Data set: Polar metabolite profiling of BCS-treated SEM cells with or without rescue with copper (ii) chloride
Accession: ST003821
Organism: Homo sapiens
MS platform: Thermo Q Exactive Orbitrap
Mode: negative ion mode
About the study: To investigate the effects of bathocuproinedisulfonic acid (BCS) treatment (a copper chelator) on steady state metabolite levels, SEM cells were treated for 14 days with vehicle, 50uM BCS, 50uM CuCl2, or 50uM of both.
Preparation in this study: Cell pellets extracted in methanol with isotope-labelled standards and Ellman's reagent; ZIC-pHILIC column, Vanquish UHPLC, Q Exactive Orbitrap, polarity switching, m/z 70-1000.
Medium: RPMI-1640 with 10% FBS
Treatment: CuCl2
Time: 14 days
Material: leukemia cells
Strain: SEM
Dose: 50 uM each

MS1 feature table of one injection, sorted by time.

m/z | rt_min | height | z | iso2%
427.126 | 9.76 | 3.5e5 | 1 | -
242.080 | 9.76 | 2.9e5 | - | -
88.040 | 9.76 | 2.3e5 | - | -
731.260 | 9.76 | 2.1e5 | - | -
160.062 | 9.76 | 1.9e5 | - | -
156.030 | 9.76 | 1.8e5 | - | -
131.083 | 9.76 | 1.6e5 | - | -
449.107 | 9.76 | 1.5e5 | - | -
169.015 | 9.76 | 1.5e5 | - | -
174.947 | 9.76 | 1.3e5 | - | -
183.012 | 9.76 | 1.1e5 | - | -
178.036 | 9.79 | 2.3e5 | - | -
283.067 | 9.81 | 3.5e5 | 1 | -
343.092 | 9.81 | 2.1e5 | 1 | -
100.986 | 9.81 | 1.7e5 | - | -
166.040 | 9.81 | 1.2e5 | - | -
185.009 | 9.81 | 1.2e5 | - | -
194.046 | 9.81 | 1.1e5 | - | -
201.041 | 9.84 | 6.8e5 | - | -
203.020 | 9.84 | 3.2e5 | - | -
243.051 | 9.84 | 1.7e5 | - | -
378.049 | 9.84 | 1.5e5 | - | -
154.947 | 9.84 | 1.5e5 | - | -
155.035 | 9.84 | 1.5e5 | - | -
247.093 | 9.84 | 1.4e5 | - | -
166.015 | 9.84 | 1.4e5 | - | -
215.056 | 9.84 | 1.2e5 | - | -
391.089 | 9.86 | 4.0e5 | - | -
337.041 | 9.86 | 2.4e5 | - | -
300.049 | 9.86 | 4.4e5 | - | -
869.193 | 9.86 | 2.1e5 | - | -
173.046 | 9.86 | 1.2e5 | - | -
360.039 | 9.86 | 1.1e5 | - | -
469.084 | 9.88 | 1.6e5 | - | -
134.047 | 9.89 | 4.6e5 | - | -
371.047 | 9.89 | 3.3e5 | - | -
563.986 | 9.89 | 2.8e5 | 1 | -
209.009 | 9.89 | 2.3e5 | - | -
231.051 | 9.89 | 1.4e5 | - | -
355.052 | 9.89 | 1.4e5 | - | -
146.025 | 9.89 | 1.4e5 | - | -
303.045 | 9.89 | 1.4e5 | - | -
686.126 | 9.91 | 1.5e6 | 1 | 15
502.979 | 9.91 | 3.1e5 | - | -
525.037 | 9.91 | 7.1e5 | 1 | 12
374.086 | 9.91 | 2.6e5 | - | -
173.082 | 9.91 | 1.6e5 | - | -
232.946 | 9.91 | 1.4e5 | - | -
154.994 | 9.91 | 1.4e5 | - | -
110.991 | 9.91 | 1.3e5 | - | -
503.115 | 9.93 | 2.2e5 | - | -
461.074 | 9.93 | 1.4e5 | - | -
85.029 | 9.94 | 1.2e6 | - | -
199.982 | 9.94 | 7.4e5 | - | -
236.037 | 9.94 | 4.9e5 | - | -
197.981 | 9.94 | 2.2e5 | - | -
197.057 | 9.94 | 2.0e5 | - | -
689.130 | 9.94 | 2.0e5 | - | -
212.020 | 9.94 | 1.6e5 | - | -
252.526 | 9.94 | 1.5e5 | - | -
286.050 | 9.94 | 1.4e5 | - | -
334.126 | 9.94 | 1.3e5 | - | -
476.084 | 9.94 | 1.2e5 | - | -
459.065 | 9.96 | 1.1e5 | - | -
198.990 | 9.96 | 1.4e6 | - | -
473.081 | 9.96 | 1.1e6 | 1 | -
123.999 | 9.96 | 8.9e5 | - | -
261.061 | 9.96 | 3.2e5 | - | -
76.012 | 9.96 | 2.0e5 | - | -
260.071 | 9.96 | 1.6e5 | - | -
226.083 | 9.96 | 1.6e5 | - | -
412.064 | 9.96 | 1.6e5 | - | -
364.069 | 9.96 | 1.5e5 | - | -
502.749 | 9.96 | 1.4e5 | - | -
458.040 | 9.96 | 1.3e5 | - | -
269.030 | 9.96 | 1.3e5 | - | -
125.766 | 9.96 | 1.3e5 | - | -
251.024 | 9.99 | 1.8e6 | 2 | -
99.009 | 9.99 | 1.7e6 | - | -
363.034 | 9.99 | 1.6e6 | 1 | -
675.074 | 9.99 | 8.5e5 | 1 | -
203.056 | 9.99 | 2.3e5 | - | -
252.022 | 9.99 | 2.3e5 | - | -
197.978 | 9.99 | 1.7e5 | - | -
93.001 | 9.99 | 1.3e5 | - | -
678.078 | 9.99 | 1.3e5 | - | -
354.074 | 9.99 | 1.2e5 | - | -
381.046 | 10.01 | 1.1e6 | 1 | -
219.051 | 10.01 | 6.4e5 | - | -
489.075 | 10.01 | 3.1e5 | 1 | -
159.066 | 10.01 | 1.7e5 | - | -
697.055 | 10.01 | 1.5e5 | - | -
411.078 | 10.01 | 1.2e5 | - | -
221.030 | 10.03 | 2.7e5 | - | -
125.024 | 10.03 | 3.7e5 | - | -
191.010 | 10.03 | 3.2e5 | - | -
81.046 | 10.03 | 2.5e5 | - | -
717.068 | 10.03 | 2.1e5 | - | -
183.103 | 10.03 | 1.4e5 | - | -
298.047 | 10.03 | 1.3e5 | - | -
100.985 | 10.03 | 1.3e5 | - | -
384.068 | 10.03 | 1.2e5 | - | -
440.073 | 10.03 | 1.2e5 | - | -
433.083 | 10.03 | 1.1e5 | - | -
441.070 | 10.06 | 3.5e5 | - | -
143.071 | 10.06 | 3.2e5 | - | -
396.970 | 10.06 | 2.6e5 | - | -
185.118 | 10.06 | 1.7e5 | - | -
259.009 | 10.06 | 1.7e5 | - | -
191.091 | 10.06 | 1.6e5 | - | -
382.080 | 10.06 | 1.6e5 | - | -
319.040 | 10.06 | 1.4e5 | - | -
106.996 | 10.06 | 1.4e5 | - | -
259.022 | 10.06 | 1.4e5 | - | -
261.073 | 10.06 | 1.1e5 | - | -
411.048 | 10.08 | 5.8e5 | - | -
146.018 | 10.08 | 2.2e5 | - | -
129.014 | 10.08 | 2.1e5 | - | -
225.040 | 10.08 | 1.9e5 | - | -
123.902 | 10.08 | 1.7e5 | - | -
231.015 | 10.08 | 1.7e5 | - | -
213.002 | 10.08 | 1.4e5 | - | -
118.041 | 10.08 | 1.2e5 | - | -
86.033 | 10.08 | 1.2e5 | - | -
395.083 | 10.08 | 1.2e5 | - | -
399.042 | 10.08 | 1.1e5 | - | -
113.005 | 10.08 | 1.1e5 | - | -
429.058 | 10.10 | 5.1e5 | 1 | -
584.125 | 10.10 | 3.9e5 | - | -
164.056 | 10.11 | 1.2e6 | - | -
245.030 | 10.11 | 1.1e6 | 1 | -
443.014 | 10.11 | 6.6e5 | 1 | -
425.003 | 10.11 | 5.8e5 | 1 | -
152.981 | 10.11 | 4.6e5 | - | -
566.114 | 10.11 | 3.0e5 | - | -
361.039 | 10.11 | 2.4e5 | - | -
382.068 | 10.11 | 2.4e5 | - | -
392.095 | 10.11 | 1.8e5 | - | -
602.135 | 10.11 | 1.7e5 | - | -
146.983 | 10.11 | 1.7e5 | - | -
86.001 | 10.11 | 1.3e5 | - | -
72.993 | 10.11 | 1.2e5 | - | -
539.000 | 10.11 | 1.1e5 | - | -
143.108 | 10.13 | 1.4e6 | 1 | -
390.037 | 10.13 | 1.4e6 | - | -
423.039 | 10.13 | 7.0e5 | 1 | 105
115.040 | 10.13 | 5.2e5 | - | -
407.028 | 10.13 | 5.1e5 | - | -
364.057 | 10.13 | 4.0e5 | - | -
405.029 | 10.13 | 3.6e5 | - | -
130.999 | 10.13 | 3.4e5 | - | -
423.059 | 10.13 | 3.0e5 | - | -
201.113 | 10.13 | 2.3e5 | - | -
586.993 | 10.13 | 2.2e5 | - | -
487.021 | 10.13 | 1.9e5 | - | -
505.030 | 10.13 | 1.7e5 | - | -
103.040 | 10.13 | 1.4e5 | - | -
93.001 | 10.13 | 1.2e5 | - | -
173.026 | 10.13 | 1.2e5 | - | -
520.990 | 10.15 | 2.4e5 | - | -
365.054 | 10.16 | 1.9e6 | - | -
83.014 | 10.16 | 8.6e5 | - | -
383.064 | 10.16 | 7.5e5 | - | -
441.048 | 10.16 | 5.6e5 | 1 | -
133.014 | 10.16 | 5.6e5 | - | -
217.016 | 10.16 | 4.1e5 | - | -
73.029 | 10.16 | 3.6e5 | - | -
461.024 | 10.16 | 2.6e5 | 1 | -
158.127 | 10.16 | 1.9e5 | - | -
380.053 | 10.16 | 1.8e5 | - | -
191.090 | 10.16 | 1.7e5 | - | -
146.025 | 10.16 | 1.5e5 | - | -
127.076 | 10.16 | 1.3e5 | - | -
251.017 | 10.16 | 1.2e5 | - | -
640.033 | 10.16 | 1.1e5 | - | -
347.043 | 10.18 | 9.4e5 | 1 | -
343.029 | 10.18 | 3.6e5 | - | -
281.028 | 10.18 | 2.8e5 | 1 | -
163.062 | 10.18 | 2.3e5 | - | -
213.186 | 10.18 | 1.8e5 | - | -
279.036 | 10.18 | 1.7e5 | - | -
177.004 | 10.18 | 1.6e5 | - | -
323.029 | 10.18 | 1.6e5 | - | -
133.087 | 10.18 | 1.4e5 | - | -
293.997 | 10.18 | 1.1e5 | - | -
366.057 | 10.20 | 2.2e5 | - | -
346.047 | 10.20 | 2.2e5 | - | -
113.024 | 10.21 | 5.7e5 | - | -
179.020 | 10.21 | 3.5e5 | - | -
351.038 | 10.21 | 2.1e5 | - | -
406.032 | 10.21 | 2.0e5 | - | -
313.004 | 10.21 | 1.7e5 | - | -
124.023 | 10.21 | 1.6e5 | - | -
155.035 | 10.21 | 1.6e5 | - | -
346.056 | 10.21 | 1.4e5 | - | -
189.041 | 10.21 | 1.3e5 | - | -
379.032 | 10.23 | 7.8e5 | 1 | -
378.036 | 10.23 | 2.0e5 | - | -
377.017 | 10.23 | 1.7e5 | - | -
397.043 | 10.23 | 1.1e6 | 1 | -
361.018 | 10.23 | 9.5e5 | 1 | -
385.022 | 10.23 | 2.8e5 | 1 | -
396.047 | 10.23 | 2.3e5 | - | -
435.058 | 10.23 | 2.1e5 | - | -
417.050 | 10.23 | 2.0e5 | - | -
197.009 | 10.23 | 1.7e5 | - | -
362.042 | 10.23 | 1.4e5 | - | -
177.041 | 10.23 | 1.3e5 | - | -
239.020 | 10.23 | 1.3e5 | - | -
183.103 | 10.23 | 1.3e5 | - | -
189.004 | 10.23 | 1.2e5 | - | -
402.037 | 10.23 | 1.1e5 | - | -
403.033 | 10.25 | 3.7e5 | 1 | -
217.035 | 10.26 | 1.8e6 | 1 | -
302.534 | 10.26 | 1.5e6 | 2 | -
168.991 | 10.26 | 3.6e5 | - | -
195.030 | 10.26 | 3.2e5 | - | -
820.087 | 10.26 | 3.0e5 | 1 | -
395.027 | 10.26 | 2.5e5 | - | -
139.004 | 10.26 | 2.4e5 | - | -
389.057 | 10.26 | 2.4e5 | - | -
191.030 | 10.26 | 2.1e5 | - | -
253.050 | 10.26 | 1.9e5 | - | -
258.038 | 10.26 | 1.9e5 | - | -
310.057 | 10.26 | 1.2e5 | - | -
294.994 | 10.28 | 3.2e5 | - | -
628.059 | 10.28 | 2.9e5 | - | -
116.983 | 10.28 | 1.7e5 | - | -
613.143 | 10.30 | 4.2e5 | 1 | -
157.014 | 10.31 | 6.2e5 | - | -
96.977 | 10.31 | 3.5e5 | - | -
84.009 | 10.31 | 1.2e5 | - | -
481.038 | 10.33 | 2.7e5 | - | -
456.009 | 10.33 | 2.2e5 | - | -
437.998 | 10.33 | 1.7e5 | - | -
231.051 | 10.35 | 7.5e5 | - | -
246.975 | 10.36 | 1.6e6 | - | -
175.025 | 10.36 | 4.3e5 | - | -
372.971 | 10.36 | 2.4e5 | - | -
396.970 | 10.36 | 2.3e5 | - | -
341.073 | 10.38 | 3.7e5 | - | -
459.981 | 10.38 | 1.3e5 | - | -
154.981 | 10.38 | 1.5e6 | 1 | -
247.967 | 10.38 | 1.0e6 | - | -
247.031 | 10.38 | 3.7e5 | - | -
390.982 | 10.38 | 2.8e5 | 1 | -
367.089 | 10.38 | 2.8e5 | 1 | -
335.062 | 10.38 | 2.2e5 | 1 | -
207.051 | 10.38 | 1.9e5 | - | -
232.964 | 10.38 | 1.6e5 | - | -
173.046 | 10.38 | 1.6e5 | - | -
201.982 | 10.38 | 1.5e5 | - | -
133.087 | 10.38 | 1.5e5 | - | -
127.040 | 10.38 | 1.4e5 | - | -
481.541 | 10.38 | 1.3e5 | 2 | -
381.543 | 10.38 | 1.2e5 | 1 | -
295.046 | 10.38 | 1.2e5 | - | -
321.026 | 10.40 | 3.6e5 | 1 | -
641.946 | 10.40 | 2.8e5 | 1 | -
207.015 | 10.41 | 1.6e6 | 1 | -
200.974 | 10.41 | 8.6e5 | - | -
453.994 | 10.41 | 4.6e5 | 1 | -
247.976 | 10.41 | 2.7e5 | - | -
249.025 | 10.41 | 1.6e5 | - | -
311.062 | 10.41 | 1.5e5 | - | -
99.045 | 10.41 | 1.3e5 | - | -
122.482 | 10.41 | 1.3e5 | - | -
79.957 | 10.41 | 1.1e5 | - | -
492.950 | 10.43 | 1.8e5 | 1 | -
267.953 | 10.43 | 2.4e5 | - | -
228.997 | 10.43 | 2.4e5 | - | -
166.996 | 10.43 | 2.2e5 | - | -
514.932 | 10.43 | 2.0e5 | 1 | 9
310.989 | 10.43 | 1.4e5 | - | -
211.025 | 10.43 | 1.3e5 | - | -
127.004 | 10.46 | 1.2e6 | - | -
265.056 | 10.46 | 2.7e5 | - | -
755.081 | 10.46 | 2.7e5 | 1 | -
377.035 | 10.46 | 1.6e5 | - | -
232.925 | 10.46 | 1.2e5 | - | -
423.022 | 10.46 | 1.1e5 | - | -
213.982 | 10.48 | 4.4e5 | - | -
305.052 | 10.48 | 3.6e5 | - | -
142.999 | 10.48 | 2.0e5 | - | -
279.015 | 10.48 | 1.8e5 | - | -
344.978 | 10.48 | 1.4e5 | - | -
297.025 | 10.48 | 1.3e5 | - | -
124.988 | 10.48 | 1.2e5 | - | -
106.996 | 10.48 | 1.1e5 | - | -
171.030 | 10.51 | 3.6e5 | - | -
258.921 | 10.51 | 1.9e5 | - | -
183.030 | 10.51 | 1.4e5 | - | -
442.962 | 10.53 | 1.4e5 | - | -
118.051 | 10.53 | 1.4e5 | - | -
229.012 | 10.53 | 1.3e5 | - | -
111.045 | 10.53 | 1.1e5 | - | -
242.031 | 10.56 | 3.5e5 | - | -
347.062 | 10.56 | 1.6e5 | - | -
391.089 | 10.58 | 4.6e5 | 1 | -
409.099 | 10.58 | 4.1e5 | - | -
453.090 | 10.58 | 1.3e5 | - | -
458.903 | 10.61 | 1.2e6 | 1 | 40
295.885 | 10.61 | 7.2e5 | - | -
172.958 | 10.61 | 6.8e5 | - | -
205.035 | 10.61 | 6.3e5 | - | -
227.020 | 10.61 | 3.7e5 | - | -
228.051 | 10.61 | 2.8e5 | - | -
154.947 | 10.61 | 2.5e5 | - | -
317.052 | 10.61 | 2.3e5 | - | -
205.047 | 10.61 | 1.9e5 | - | -
359.062 | 10.61 | 1.7e5 | - | -
221.013 | 10.61 | 1.6e5 | - | -
329.052 | 10.61 | 1.6e5 | - | -
395.064 | 10.61 | 1.5e5 | - | -
220.046 | 10.61 | 1.2e5 | - | -
170.028 | 10.61 | 1.1e5 | - | -
375.057 | 10.63 | 1.1e5 | - | -
172.025 | 10.63 | 1.4e6 | - | -
245.030 | 10.63 | 9.6e5 | 1 | -
235.046 | 10.63 | 8.5e5 | 1 | -
86.025 | 10.63 | 8.4e5 | - | -
247.046 | 10.63 | 8.3e5 | 1 | -
182.010 | 10.63 | 6.3e5 | 1 | -
149.024 | 10.63 | 4.9e5 | - | -
144.030 | 10.63 | 4.4e5 | - | -
233.030 | 10.63 | 4.3e5 | - | -
319.067 | 10.63 | 3.5e5 | - | -
358.956 | 10.63 | 3.4e5 | 1 | -
251.041 | 10.63 | 3.2e5 | - | -
307.067 | 10.63 | 3.0e5 | - | -
361.007 | 10.63 | 2.8e5 | - | -
349.078 | 10.63 | 2.5e5 | 1 | -
289.056 | 10.63 | 2.3e5 | - | -
397.080 | 10.63 | 2.1e5 | 1 | -
271.046 | 10.63 | 1.9e5 | - | -
182.046 | 10.63 | 1.9e5 | - | -
215.033 | 10.63 | 1.8e5 | - | -
331.067 | 10.63 | 1.6e5 | - | -
379.069 | 10.63 | 1.6e5 | - | -
258.062 | 10.63 | 1.4e5 | - | -
361.078 | 10.63 | 1.4e5 | - | -
177.092 | 10.63 | 1.3e5 | - | -
301.057 | 10.63 | 1.3e5 | - | -
143.035 | 10.63 | 1.3e5 | - | -
200.986 | 10.63 | 1.1e5 | - | -
256.046 | 10.63 | 1.1e5 | - | -
299.880 | 10.63 | 1.1e5 | - | -
337.042 | 10.65 | 5.1e5 | 1 | 12
353.090 | 10.65 | 1.2e5 | - | -
359.120 | 10.66 | 7.1e5 | 1 | -
283.030 | 10.66 | 6.6e5 | 1 | -
201.038 | 10.66 | 6.2e5 | - | -
367.106 | 10.66 | 3.4e5 | 1 | -
280.978 | 10.66 | 3.2e5 | - | -
126.020 | 10.66 | 2.4e5 | - | -
185.046 | 10.66 | 2.2e5 | - | -
293.069 | 10.66 | 1.8e5 | - | -
143.046 | 10.66 | 1.7e5 | - | -
159.030 | 10.66 | 1.6e5 | - | -
394.032 | 10.66 | 1.6e5 | - | -
138.986 | 10.66 | 1.5e5 | - | -
170.009 | 10.66 | 1.4e5 | - | -
219.036 | 10.66 | 1.2e5 | - | -
238.036 | 10.66 | 1.2e5 | - | -
364.057 | 10.68 | 8.0e5 | - | -
395.027 | 10.68 | 4.7e5 | - | -
282.034 | 10.68 | 1.6e5 | - | -
351.073 | 10.68 | 1.2e5 | - | -
363.002 | 10.68 | 2.0e6 | 1 | -
177.004 | 10.68 | 1.6e6 | - | -
161.046 | 10.68 | 1.6e6 | - | -
175.025 | 10.68 | 9.2e5 | - | -
187.025 | 10.68 | 8.9e5 | - | -
221.030 | 10.68 | 8.0e5 | - | -
377.017 | 10.68 | 7.5e5 | 1 | -
407.084 | 10.68 | 6.7e5 | 1 | -
362.006 | 10.68 | 5.4e5 | - | -
198.986 | 10.68 | 4.7e5 | - | -
261.025 | 10.68 | 4.6e5 | - | -
125.024 | 10.68 | 3.7e5 | - | -
141.019 | 10.68 | 2.2e5 | - | -
376.021 | 10.68 | 1.7e5 | - | -
395.083 | 10.68 | 1.7e5 | - | -
239.077 | 10.68 | 1.7e5 | - | -
110.025 | 10.68 | 1.4e5 | - | -
262.057 | 10.68 | 1.4e5 | - | -
241.031 | 10.68 | 1.3e5 | - | -
274.057 | 10.68 | 1.2e5 | - | -
350.042 | 10.70 | 2.1e5 | - | -
351.038 | 10.71 | 1.1e6 | 1 | -
236.988 | 10.71 | 1.1e6 | 1 | -
320.068 | 10.71 | 6.4e5 | - | -
349.022 | 10.71 | 5.4e5 | - | -
133.009 | 10.71 | 4.5e5 | - | -
235.992 | 10.71 | 2.7e5 | - | -
393.012 | 10.71 | 2.5e5 | - | -
376.998 | 10.71 | 2.3e5 | - | -
206.031 | 10.71 | 1.9e5 | - | -
398.980 | 10.71 | 1.7e5 | - | -
189.004 | 10.71 | 1.4e5 | - | -
